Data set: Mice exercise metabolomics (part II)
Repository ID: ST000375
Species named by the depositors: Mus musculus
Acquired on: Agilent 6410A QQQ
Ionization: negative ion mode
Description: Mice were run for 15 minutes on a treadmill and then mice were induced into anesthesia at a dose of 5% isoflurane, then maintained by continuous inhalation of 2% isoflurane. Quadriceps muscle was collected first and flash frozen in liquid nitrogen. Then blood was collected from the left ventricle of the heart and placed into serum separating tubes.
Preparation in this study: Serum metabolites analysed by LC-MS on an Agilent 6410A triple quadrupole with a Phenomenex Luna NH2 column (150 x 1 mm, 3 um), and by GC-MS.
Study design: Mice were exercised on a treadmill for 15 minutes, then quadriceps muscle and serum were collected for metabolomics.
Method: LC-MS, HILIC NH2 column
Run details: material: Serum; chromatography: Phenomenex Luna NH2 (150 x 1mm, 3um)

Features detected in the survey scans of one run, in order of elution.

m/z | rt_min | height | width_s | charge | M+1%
541.486 | 20.91 | 1.8e3 | 11 | - | -
382.555 | 20.91 | 1.5e3 | 7 | - | -
505.993 | 20.91 | 1.2e3 | 8 | - | -
502.498 | 20.92 | 2.2e3 | 11 | 2 | 51
426.029 | 20.92 | 2.2e3 | 12 | - | -
393.544 | 20.92 | 2.0e3 | 11 | - | -
472.505 | 20.92 | 2.0e3 | 11 | - | -
482.502 | 20.92 | 1.8e3 | 10 | - | -
314.677 | 20.92 | 1.7e3 | 10 | - | -
448.997 | 20.92 | 1.5e3 | 22 | - | -
480.498 | 20.94 | 2.4e3 | 10 | 2 | 44
408.019 | 20.94 | 1.7e3 | 10 | - | -
868.043 | 20.94 | 1.6e3 | 12 | 1 | 45
567.480 | 20.94 | 1.6e3 | 10 | 2 | 46
306.023 | 20.94 | 1.3e3 | 10 | - | -
248.997 | 20.96 | 2.3e3 | 7 | - | -
473.502 | 20.96 | 1.7e3 | 13 | - | -
559.494 | 20.96 | 1.6e3 | 14 | 2 | 59
414.537 | 20.97 | 1.5e3 | 11 | - | -
434.297 | 20.97 | 1.3e3 | 15 | - | -
270.947 | 21.01 | 1.7e3 | 55 | - | -
435.282 | 21.01 | 1.4e3 | 8 | - | -
477.848 | 21.02 | 1.5e3 | 52 | - | -
138.977 | 21.02 | 1.5e3 | 36 | - | -
175.964 | 21.04 | 1.2e3 | 69 | - | -
260.928 | 21.06 | 1.7e3 | 51 | - | -
331.005 | 21.07 | 1.5e3 | 52 | - | -
288.929 | 21.09 | 2.3e3 | 8 | - | -
197.004 | 21.09 | 2.0e3 | 28 | - | -
192.078 | 21.12 | 1.3e3 | 66 | - | -
174.068 | 21.14 | 2.1e3 | 9 | - | -
141.021 | 21.16 | 1.5e3 | 15 | - | -
260.926 | 21.17 | 1.6e3 | 7 | - | -
275.889 | 21.21 | 1.4e3 | 67 | - | -
177.044 | 21.24 | 2.0e3 | 16 | - | -
248.981 | 21.24 | 2.0e3 | 61 | - | -
337.071 | 21.24 | 1.2e3 | 6 | - | -
276.937 | 21.27 | 1.2e3 | 15 | - | -
372.878 | 21.32 | 2.0e3 | 12 | - | -
209.076 | 21.32 | 1.8e3 | 125 | - | -
191.030 | 21.34 | 1.6e3 | 36 | - | -
197.003 | 21.37 | 2.3e3 | 46 | - | -
596.826 | 21.37 | 2.0e3 | 8 | - | -
165.031 | 21.37 | 1.9e3 | 15 | - | -
416.277 | 21.37 | 1.5e3 | 147 | - | -
595.802 | 21.37 | 1.2e3 | 26 | - | -
312.994 | 21.39 | 2.2e3 | 124 | - | -
237.099 | 21.39 | 1.4e3 | 47 | - | -
94.988 | 21.41 | 1.4e3 | 192 | - | -
198.964 | 21.44 | 1.8e3 | 71 | - | -
407.284 | 21.46 | 1.4e3 | 54 | - | -
247.066 | 21.47 | 1.9e3 | 15 | - | -
270.950 | 21.49 | 1.7e3 | 19 | - | -
276.890 | 21.51 | 1.6e3 | 90 | - | -
265.060 | 21.52 | 1.4e3 | 55 | - | -
353.866 | 21.56 | 2.4e3 | 260 | - | -
275.113 | 21.57 | 1.4e3 | 19 | - | -
288.934 | 21.59 | 2.2e3 | 29 | - | -
272.944 | 21.59 | 1.2e3 | 5 | - | -
171.146 | 21.64 | 1.3e3 | 83 | - | -
165.035 | 21.64 | 1.3e3 | 9 | - | -
339.906 | 21.66 | 2.0e3 | 77 | - | -
272.950 | 21.66 | 1.2e3 | 8 | - | -
345.025 | 21.69 | 1.5e3 | 12 | - | -
275.889 | 21.71 | 1.3e3 | 15 | - | -
260.928 | 21.74 | 2.3e3 | 70 | - | -
138.981 | 21.74 | 1.3e3 | 31 | - | -
275.891 | 21.77 | 1.5e3 | 7 | - | -
595.803 | 21.77 | 1.3e3 | 33 | - | -
270.947 | 21.81 | 1.7e3 | 56 | - | -
432.844 | 21.84 | 1.2e3 | 21 | - | -
358.888 | 21.86 | 2.2e3 | 107 | - | -
141.024 | 21.86 | 1.6e3 | 36 | - | -
478.846 | 21.86 | 1.4e3 | 312 | - | -
267.073 | 21.87 | 1.7e3 | 121 | - | -
350.921 | 21.89 | 1.4e3 | 65 | - | -
272.946 | 21.89 | 1.3e3 | 18 | - | -
275.117 | 21.89 | 1.3e3 | 12 | - | -
165.030 | 21.92 | 1.5e3 | 10 | - | -
276.937 | 21.92 | 1.3e3 | 36 | - | -
174.069 | 21.94 | 2.0e3 | 8 | - | -
237.102 | 21.94 | 1.3e3 | 10 | - | -
331.003 | 21.96 | 1.4e3 | 32 | - | -
613.792 | 21.97 | 1.2e3 | 67 | - | -
254.966 | 22.02 | 2.3e3 | 63 | - | -
265.059 | 22.02 | 1.6e3 | 34 | - | -
141.023 | 22.04 | 1.4e3 | 43 | - | -
275.887 | 22.06 | 1.3e3 | 7 | - | -
314.896 | 22.06 | 1.2e3 | 9 | - | -
216.923 | 22.07 | 1.3e3 | 14 | - | -
596.824 | 22.14 | 2.1e3 | 35 | 1 | 49
449.297 | 22.14 | 2.0e3 | 120 | - | -
272.891 | 22.14 | 1.8e3 | 89 | - | -
198.963 | 22.16 | 1.7e3 | 61 | - | -
247.068 | 22.16 | 1.7e3 | 16 | - | -
138.945 | 22.24 | 2.1e3 | 33 | - | -
197.002 | 22.24 | 2.1e3 | 23 | - | -
358.886 | 22.24 | 2.0e3 | 17 | - | -
276.936 | 22.24 | 1.3e3 | 34 | - | -
165.033 | 22.32 | 1.4e3 | 25 | - | -
195.044 | 22.34 | 2.1e3 | 8 | - | -
345.022 | 22.34 | 1.7e3 | 140 | - | -
432.840 | 22.36 | 1.6e3 | 33 | - | -
502.844 | 22.36 | 1.3e3 | 29 | 1 | 33
317.899 | 22.36 | 1.3e3 | 27 | - | -
260.930 | 22.39 | 2.1e3 | 8 | - | -
247.066 | 22.41 | 1.5e3 | 8 | - | -
331.007 | 22.41 | 1.3e3 | 12 | - | -
254.969 | 22.42 | 1.8e3 | 9 | - | -
537.814 | 22.42 | 1.5e3 | 179 | - | -
265.061 | 22.42 | 1.5e3 | 16 | - | -
276.888 | 22.44 | 1.6e3 | 37 | - | -
314.896 | 22.46 | 1.7e3 | 6 | - | -
431.843 | 22.47 | 1.7e3 | 177 | - | -
516.807 | 22.47 | 1.4e3 | 14 | - | -
197.003 | 22.49 | 1.9e3 | 28 | - | -
247.069 | 22.49 | 1.8e3 | 14 | - | -
288.939 | 22.51 | 2.0e3 | 12 | - | -
138.943 | 22.51 | 1.8e3 | 6 | - | -
637.791 | 22.56 | 1.4e3 | 83 | - | -
276.940 | 22.57 | 1.5e3 | 16 | - | -
191.029 | 22.59 | 1.6e3 | 64 | - | -
358.889 | 22.62 | 2.2e3 | 268 | - | -
272.889 | 22.66 | 1.6e3 | 12 | - | -
640.788 | 22.66 | 1.4e3 | 247 | - | -
350.920 | 22.67 | 1.8e3 | 13 | 1 | 26
319.897 | 22.67 | 1.3e3 | 82 | - | -
165.037 | 22.67 | 1.2e3 | 6 | - | -
247.065 | 22.69 | 1.6e3 | 12 | - | -
275.116 | 22.69 | 1.5e3 | 143 | - | -
195.947 | 22.69 | 1.3e3 | 13 | - | -
270.949 | 22.71 | 1.6e3 | 12 | - | -
551.825 | 22.72 | 1.3e3 | 151 | - | -
432.842 | 22.74 | 1.5e3 | 12 | - | -
254.965 | 22.76 | 2.1e3 | 90 | - | -
595.818 | 22.76 | 1.4e3 | 7 | - | -
345.025 | 22.77 | 1.3e3 | 19 | - | -
275.891 | 22.81 | 1.5e3 | 48 | - | -
270.945 | 22.81 | 1.4e3 | 21 | - | -
621.831 | 22.81 | 1.4e3 | 192 | - | -
639.789 | 22.82 | 1.7e3 | 303 | - | -
658.797 | 22.82 | 1.6e3 | 175 | - | -
175.964 | 22.82 | 1.3e3 | 25 | - | -
760.771 | 22.84 | 1.9e3 | 238 | 1 | 66
432.845 | 22.84 | 1.4e3 | 9 | - | -
176.988 | 22.86 | 1.9e3 | 74 | - | -
248.982 | 22.87 | 1.7e3 | 67 | - | -
270.949 | 22.89 | 1.7e3 | 10 | - | -
187.982 | 22.89 | 1.2e3 | 47 | - | -
265.060 | 22.91 | 1.4e3 | 42 | - | -
216.927 | 22.91 | 1.3e3 | 109 | - | -
276.938 | 22.92 | 1.7e3 | 46 | - | -
283.273 | 22.92 | 1.7e3 | 121 | - | -
595.806 | 22.94 | 1.6e3 | 35 | - | -
272.952 | 22.94 | 1.2e3 | 8 | - | -
560.814 | 22.96 | 1.8e3 | 144 | - | -
340.907 | 22.96 | 1.2e3 | 60 | - | -
198.961 | 22.97 | 1.8e3 | 7 | - | -
379.920 | 22.97 | 1.5e3 | 10 | - | -
141.025 | 22.97 | 1.2e3 | 28 | - | -
195.942 | 22.99 | 1.5e3 | 18 | - | -
502.844 | 23.02 | 1.6e3 | 148 | - | -
331.006 | 23.06 | 1.6e3 | 80 | - | -
195.042 | 23.07 | 2.3e3 | 111 | - | -
622.829 | 23.07 | 1.6e3 | 216 | - | -
133.007 | 23.07 | 1.4e3 | 25 | - | -
272.946 | 23.07 | 1.3e3 | 31 | - | -
209.078 | 23.09 | 1.8e3 | 14 | - | -
265.058 | 23.09 | 1.3e3 | 57 | - | -
759.773 | 23.09 | 1.3e3 | 91 | - | -
699.801 | 23.09 | 1.2e3 | 111 | - | -
275.892 | 23.11 | 1.4e3 | 8 | - | -
330.918 | 23.11 | 1.2e3 | 54 | - | -
270.948 | 23.14 | 1.5e3 | 6 | - | -
195.042 | 23.19 | 2.3e3 | 56 | - | -
267.069 | 23.19 | 1.3e3 | 8 | - | -
332.893 | 23.19 | 1.3e3 | 12 | - | -
442.877 | 23.21 | 2.3e3 | 201 | - | -
581.820 | 23.21 | 1.4e3 | 111 | - | -
379.917 | 23.24 | 1.7e3 | 103 | - | -
198.964 | 23.27 | 1.6e3 | 42 | - | -
288.939 | 23.27 | 1.6e3 | 6 | - | -
597.827 | 23.27 | 1.3e3 | 91 | - | -
191.029 | 23.29 | 1.4e3 | 77 | - | -
157.133 | 23.31 | 1.6e3 | 10 | - | -
501.846 | 23.32 | 2.4e3 | 229 | - | -
682.796 | 23.34 | 2.2e3 | 220 | - | -
595.811 | 23.34 | 1.4e3 | 19 | - | -
681.798 | 23.36 | 1.5e3 | 89 | - | -
247.066 | 23.37 | 1.7e3 | 54 | - | -
314.893 | 23.39 | 1.8e3 | 8 | - | -
674.802 | 23.39 | 1.2e3 | 58 | - | -
700.803 | 23.42 | 1.8e3 | 209 | - | -
350.921 | 23.44 | 1.8e3 | 61 | - | -
551.825 | 23.44 | 1.2e3 | 21 | - | -
657.798 | 23.46 | 2.0e3 | 157 | - | -
655.800 | 23.46 | 2.0e3 | 125 | - | -
350.924 | 23.47 | 1.5e3 | 8 | - | -
345.021 | 23.49 | 1.9e3 | 43 | - | -
288.917 | 23.54 | 1.7e3 | 10 | - | -
554.821 | 23.54 | 1.6e3 | 10 | - | -
288.955 | 23.54 | 1.6e3 | 11 | - | -
838.747 | 23.54 | 1.2e3 | 229 | - | -
267.073 | 23.56 | 1.7e3 | 30 | - | -
637.792 | 23.59 | 1.6e3 | 162 | - | -
317.900 | 23.59 | 1.4e3 | 57 | - | -
276.937 | 23.66 | 1.8e3 | 65 | - | -
272.896 | 23.66 | 1.4e3 | 14 | - | -
735.775 | 23.67 | 1.2e3 | 45 | - | -
595.806 | 23.69 | 1.5e3 | 16 | - | -
216.928 | 23.69 | 1.3e3 | 32 | - | -
681.799 | 23.71 | 1.3e3 | 50 | - | -
165.032 | 23.72 | 1.4e3 | 60 | - | -
209.076 | 23.74 | 1.8e3 | 115 | - | -
759.774 | 23.74 | 1.3e3 | 83 | - | -
176.990 | 23.76 | 1.9e3 | 29 | - | -
880.024 | 23.77 | 1.3e3 | 601 | - | -
210.979 | 23.77 | 1.2e3 | 7 | - | -
331.002 | 23.81 | 1.5e3 | 5 | - | -
195.039 | 23.82 | 2.0e3 | 10 | - | -
339.906 | 23.84 | 2.4e3 | 122 | - | -
332.897 | 23.84 | 1.4e3 | 93 | - | -
276.889 | 23.87 | 1.7e3 | 64 | - | -
379.917 | 23.89 | 1.8e3 | 146 | - | -
551.822 | 23.91 | 1.3e3 | 13 | - | -
516.826 | 23.92 | 1.2e3 | 7 | - | -
121.038 | 23.94 | 1.2e3 | 20 | - | -
734.774 | 23.96 | 1.9e3 | 331 | - | -
210.977 | 23.96 | 1.3e3 | 10 | - | -
133.009 | 23.96 | 1.3e3 | 12 | - | -
400.869 | 23.96 | 1.3e3 | 101 | - | -
560.813 | 23.97 | 1.9e3 | 143 | - | -
248.982 | 23.97 | 1.6e3 | 59 | - | -
319.896 | 24.01 | 1.4e3 | 123 | - | -
350.922 | 24.02 | 1.7e3 | 98 | - | -
138.945 | 24.04 | 2.1e3 | 14 | - | -
98.960 | 24.06 | 2.0e3 | 197 | - | -
657.798 | 24.06 | 2.0e3 | 101 | - | -
595.801 | 24.06 | 1.5e3 | 5 | - | -
267.069 | 24.07 | 1.2e3 | 14 | - | -
121.036 | 24.11 | 1.5e3 | 50 | - | -
596.821 | 24.12 | 2.4e3 | 104 | 1 | 42
276.891 | 24.12 | 1.9e3 | 20 | - | -
270.947 | 24.12 | 1.7e3 | 95 | - | -
272.894 | 24.16 | 1.6e3 | 14 | - | -
267.071 | 24.17 | 1.5e3 | 32 | - | -
434.979 | 24.19 | 2.2e3 | 201 | - | -
288.917 | 24.19 | 1.7e3 | 12 | - | -
595.801 | 24.21 | 1.5e3 | 6 | - | -
448.994 | 24.22 | 1.4e3 | 105 | - | -
554.824 | 24.26 | 1.9e3 | 340 | - | -
331.006 | 24.26 | 1.9e3 | 111 | - | -
209.076 | 24.27 | 2.0e3 | 34 | - | -
210.936 | 24.31 | 2.4e3 | 8 | - | -
254.964 | 24.31 | 2.0e3 | 13 | - | -
141.023 | 24.32 | 1.4e3 | 112 | - | -
449.300 | 24.36 | 1.3e3 | 9 | - | -
516.817 | 24.37 | 1.3e3 | 17 | - | -
198.961 | 24.37 | 1.3e3 | 12 | - | -
176.990 | 24.39 | 1.6e3 | 9 | - | -
265.061 | 24.39 | 1.2e3 | 46 | - | -
138.944 | 24.41 | 2.1e3 | 13 | - | -
276.891 | 24.41 | 1.8e3 | 38 | - | -
339.905 | 24.46 | 2.2e3 | 144 | - | -
272.893 | 24.46 | 1.5e3 | 29 | - | -
191.030 | 24.47 | 1.2e3 | 35 | - | -
254.964 | 24.49 | 1.9e3 | 17 | - | -
348.921 | 24.49 | 1.2e3 | 114 | - | -
655.799 | 24.51 | 1.7e3 | 173 | - | -
275.115 | 24.51 | 1.6e3 | 23 | - | -
272.950 | 24.52 | 1.3e3 | 14 | - | -
248.986 | 24.54 | 1.6e3 | 6 | - | -
449.296 | 24.54 | 1.4e3 | 36 | - | -
121.037 | 24.57 | 1.4e3 | 52 | - | -
516.810 | 24.57 | 1.4e3 | 6 | - | -
94.989 | 24.57 | 1.2e3 | 55 | - | -
175.965 | 24.57 | 1.2e3 | 91 | - | -
195.041 | 24.61 | 2.3e3 | 50 | - | -
209.074 | 24.61 | 1.5e3 | 5 | - | -
442.878 | 24.62 | 1.8e3 | 45 | - | -
176.987 | 24.62 | 1.5e3 | 25 | - | -
275.889 | 24.64 | 1.7e3 | 140 | - | -
254.968 | 24.69 | 2.1e3 | 13 | - | -
134.981 | 24.74 | 2.2e3 | 36 | - | -
554.827 | 24.74 | 1.6e3 | 9 | - | -
595.800 | 24.74 | 1.6e3 | 36 | - | -
271.093 | 24.74 | 1.2e3 | 20 | - | -
138.945 | 24.81 | 2.3e3 | 22 | - | -
276.938 | 24.81 | 1.5e3 | 131 | - | -
174.067 | 24.84 | 2.5e3 | 216 | - | -
297.037 | 24.84 | 1.2e3 | 53 | - | -
597.824 | 24.86 | 1.2e3 | 22 | - | -
276.891 | 24.89 | 1.8e3 | 49 | - | -
399.871 | 24.92 | 2.4e3 | 364 | - | -
247.067 | 24.92 | 2.0e3 | 86 | - | -
270.951 | 24.92 | 1.6e3 | 14 | - | -
177.046 | 24.97 | 2.4e3 | 13 | - | -
272.891 | 24.99 | 1.3e3 | 14 | - | -
332.898 | 25.00 | 1.6e3 | 35 | - | -
553.825 | 25.02 | 2.2e3 | 340 | - | -
254.966 | 25.04 | 2.2e3 | 48 | - | -
198.964 | 25.05 | 1.6e3 | 123 | - | -
735.775 | 25.05 | 1.2e3 | 152 | - | -
400.871 | 25.07 | 1.4e3 | 83 | - | -
195.043 | 25.09 | 2.4e3 | 16 | - | -
551.824 | 25.09 | 1.7e3 | 75 | - | -
595.802 | 25.10 | 1.4e3 | 9 | - | -
658.797 | 25.12 | 1.4e3 | 138 | - | -
157.131 | 25.14 | 1.8e3 | 59 | - | -
390.973 | 25.14 | 1.4e3 | 134 | - | -
317.901 | 25.14 | 1.2e3 | 73 | - | -
272.894 | 25.15 | 1.4e3 | 50 | - | -
537.814 | 25.22 | 1.5e3 | 111 | - | -
277.128 | 25.22 | 1.2e3 | 34 | - | -
516.820 | 25.25 | 1.3e3 | 29 | - | -
248.986 | 25.27 | 1.8e3 | 9 | - | -
138.947 | 25.30 | 2.3e3 | 13 | - | -
612.792 | 25.32 | 2.3e3 | 330 | - | -
247.064 | 25.32 | 1.9e3 | 19 | - | -
595.806 | 25.32 | 1.3e3 | 12 | - | -
492.809 | 25.32 | 1.3e3 | 38 | - | -
138.944 | 25.34 | 2.3e3 | 30 | - | -
595.794 | 25.42 | 1.5e3 | 9 | - | -
197.003 | 25.44 | 2.3e3 | 94 | - | -
270.947 | 25.44 | 2.0e3 | 21 | - | -
272.950 | 25.44 | 1.2e3 | 50 | - | -
165.031 | 25.45 | 1.2e3 | 18 | - | -
121.036 | 25.47 | 1.6e3 | 58 | - | -
332.896 | 25.49 | 1.5e3 | 69 | - | -
390.974 | 25.49 | 1.4e3 | 7 | - | -
448.995 | 25.50 | 1.4e3 | 60 | - | -
551.820 | 25.52 | 1.4e3 | 31 | - | -
516.811 | 25.52 | 1.3e3 | 6 | - | -
270.949 | 25.54 | 1.4e3 | 13 | - | -
431.843 | 25.57 | 1.7e3 | 246 | - | -
141.025 | 25.57 | 1.2e3 | 12 | - | -
275.891 | 25.59 | 1.6e3 | 41 | - | -
267.071 | 25.59 | 1.4e3 | 45 | - | -
175.966 | 25.59 | 1.3e3 | 9 | - | -
657.798 | 25.60 | 1.6e3 | 62 | - | -
314.926 | 25.62 | 1.2e3 | 9 | - | -
210.936 | 25.64 | 2.5e3 | 51 | - | -
595.802 | 25.64 | 1.4e3 | 8 | - | -
267.075 | 25.65 | 1.3e3 | 6 | - | -
434.979 | 25.69 | 2.3e3 | 136 | - | -
174.068 | 25.70 | 2.2e3 | 16 | - | -
288.922 | 25.72 | 1.8e3 | 7 | - | -
432.841 | 25.72 | 1.5e3 | 194 | 1 | 34
295.898 | 25.72 | 1.3e3 | 131 | - | -
157.131 | 25.74 | 1.9e3 | 28 | - | -
265.060 | 25.75 | 1.3e3 | 66 | - | -
134.982 | 25.77 | 2.4e3 | 72 | - | -
197.003 | 25.77 | 2.2e3 | 39 | - | -
596.823 | 25.77 | 1.9e3 | 6 | - | -
247.066 | 25.77 | 1.9e3 | 20 | - | -
272.949 | 25.77 | 1.3e3 | 16 | - | -
314.885 | 25.79 | 2.5e3 | 7 | - | -
275.115 | 25.79 | 1.7e3 | 76 | - | -
501.846 | 25.82 | 1.4e3 | 78 | - | -
248.982 | 25.84 | 1.9e3 | 80 | - | -
288.923 | 25.87 | 2.1e3 | 6 | - | -
331.005 | 25.87 | 2.0e3 | 15 | - | -
256.969 | 25.89 | 1.3e3 | 47 | - | -
630.801 | 25.90 | 1.4e3 | 242 | - | -
271.092 | 25.90 | 1.2e3 | 15 | - | -
275.892 | 25.92 | 1.7e3 | 18 | - | -
350.925 | 25.92 | 1.4e3 | 28 | 1 | 32
141.023 | 25.92 | 1.3e3 | 48 | - | -
254.968 | 25.95 | 2.1e3 | 24 | - | -
248.984 | 25.95 | 2.0e3 | 5 | - | -
432.841 | 25.97 | 1.6e3 | 64 | - | -
516.815 | 25.99 | 1.3e3 | 26 | - | -
117.005 | 25.99 | 1.2e3 | 10 | - | -
442.878 | 26.00 | 1.6e3 | 77 | - | -
288.920 | 26.09 | 2.0e3 | 11 | - | -
267.072 | 26.09 | 1.3e3 | 25 | - | -
247.067 | 26.12 | 1.7e3 | 6 | - | -
270.946 | 26.12 | 1.5e3 | 29 | - | -
260.926 | 26.14 | 2.0e3 | 14 | - | -
595.798 | 26.14 | 1.6e3 | 18 | - | -
297.040 | 26.14 | 1.2e3 | 7 | - | -
331.004 | 26.15 | 1.7e3 | 8 | - | -
275.117 | 26.17 | 1.5e3 | 12 | - | -
390.973 | 26.17 | 1.3e3 | 38 | - | -
254.965 | 26.20 | 2.1e3 | 46 | - | -
613.792 | 26.22 | 1.3e3 | 210 | - | -
198.963 | 26.22 | 1.2e3 | 15 | - | -
141.020 | 26.24 | 1.3e3 | 6 | - | -
595.792 | 26.27 | 1.5e3 | 17 | - | -
516.810 | 26.27 | 1.4e3 | 31 | - | -
165.031 | 26.29 | 1.2e3 | 35 | - | -
314.890 | 26.30 | 1.8e3 | 9 | - | -
276.891 | 26.30 | 1.7e3 | 39 | - | -
196.917 | 26.32 | 2.4e3 | 8 | - | -
551.821 | 26.37 | 1.4e3 | 38 | - | -
286.057 | 26.37 | 1.3e3 | 57 | - | -
595.800 | 26.39 | 1.2e3 | 11 | - | -
176.990 | 26.42 | 1.5e3 | 22 | - | -
491.810 | 26.42 | 1.4e3 | 144 | - | -
260.929 | 26.45 | 2.2e3 | 30 | - | -
